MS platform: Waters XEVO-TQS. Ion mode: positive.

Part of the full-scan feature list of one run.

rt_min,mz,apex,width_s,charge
8.99,761.994,1.3e8,67,-
8.99,146.814,1.3e8,112,-
8.99,146.750,1.3e8,114,-
8.99,146.622,1.3e8,92,-
8.99,146.558,1.3e8,88,-
8.99,146.686,1.3e8,108,-
8.99,811.994,1.3e8,67,-
8.99,768.909,1.3e8,51,-
8.99,768.973,1.3e8,51,-
8.99,810.650,1.3e8,61,-
8.99,810.586,1.3e8,59,-
8.99,810.522,1.3e8,63,-
8.99,810.458,1.3e8,65,-
8.99,762.506,1.3e8,55,-
8.99,762.570,1.3e8,53,-
8.99,768.012,1.3e8,51,-
8.99,810.394,1.3e8,65,-
8.99,810.330,1.3e8,65,-
8.99,759.946,1.3e8,90,-
8.99,762.634,1.3e8,53,-
8.99,811.034,1.2e8,57,-
9.02,762.122,1.3e8,63,-
9.02,745.093,1.3e8,61,-
9.02,145.341,1.3e8,135,-
9.02,790.547,1.3e8,57,-
9.02,768.844,1.3e8,55,-
9.02,769.101,1.3e8,55,-
9.02,810.202,1.3e8,63,-
9.02,769.165,1.3e8,55,-
9.02,769.293,1.3e8,51,-
9.02,769.357,1.3e8,53,-
9.02,769.485,1.3e8,47,-
9.06,744.837,1.3e8,59,-
9.06,744.965,1.3e8,49,-
9.06,745.029,1.3e8,59,-
9.06,745.157,1.3e8,59,-
9.06,811.930,1.3e8,59,-
9.06,810.714,1.3e8,55,-
9.06,762.442,1.3e8,57,-
9.06,810.266,1.3e8,65,-
9.06,769.421,1.3e8,49,-
9.06,769.549,1.3e8,45,-
9.06,744.004,1.3e8,49,-
9.06,147.262,1.3e8,86,-
9.06,810.778,1.3e8,57,-
9.06,810.074,1.3e8,63,-
9.09,744.901,1.3e8,49,-
9.09,745.413,1.3e8,47,-
9.09,810.138,1.3e8,63,-
9.09,745.541,1.3e8,43,-
9.09,745.605,1.3e8,47,-
9.09,810.906,1.3e8,53,-
9.13,762.250,1.3e8,67,-
9.13,769.613,1.3e8,43,-
9.13,146.494,1.3e8,80,-
9.16,762.314,1.3e8,61,-
9.16,745.221,1.3e8,59,-
9.16,745.285,1.3e8,51,-
9.16,785.874,1.3e8,73,-
9.16,762.378,1.3e8,59,-
9.16,770.061,1.3e8,39,-
9.16,359.602,1.3e8,165,-
9.16,361.523,1.3e8,161,-
9.16,145.405,1.3e8,65,-
9.19,815.963,1.3e8,73,-
9.19,745.029,1.3e8,59,-
9.19,790.227,1.3e8,59,-
9.19,769.677,1.3e8,41,-
9.19,770.125,1.3e8,39,-
9.19,759.882,1.3e8,88,-
9.23,816.476,1.3e8,71,-
9.23,815.899,1.3e8,75,-
9.23,744.901,1.3e8,49,-
9.23,745.349,1.3e8,51,-
9.23,745.477,1.3e8,47,-
9.23,767.948,1.3e8,41,-
9.23,769.741,1.3e8,37,-
9.23,769.805,1.3e8,35,-
9.23,770.189,1.3e8,39,-
9.23,770.253,1.3e8,37,-
9.23,770.317,1.3e8,37,-
9.23,744.069,1.3e8,61,-
9.23,790.611,1.3e8,55,-
9.23,808.217,1.3e8,22,-
9.23,808.345,1.3e8,22,-
9.23,809.113,1.3e8,61,-
9.23,808.537,1.3e8,22,-
9.23,790.675,1.3e8,53,-
9.23,790.739,1.3e8,51,-
9.23,808.409,1.3e8,22,-
9.23,808.473,1.3e8,22,-
9.23,808.281,1.3e8,22,-
9.23,808.601,1.3e8,22,-
9.23,808.153,1.3e8,18,-
9.23,791.060,1.3e8,29,-
9.23,809.049,1.3e8,18,-
9.23,790.803,1.3e8,51,-
9.26,816.155,1.3e8,75,-
9.26,816.027,1.3e8,71,-
9.26,767.884,1.3e8,24,-
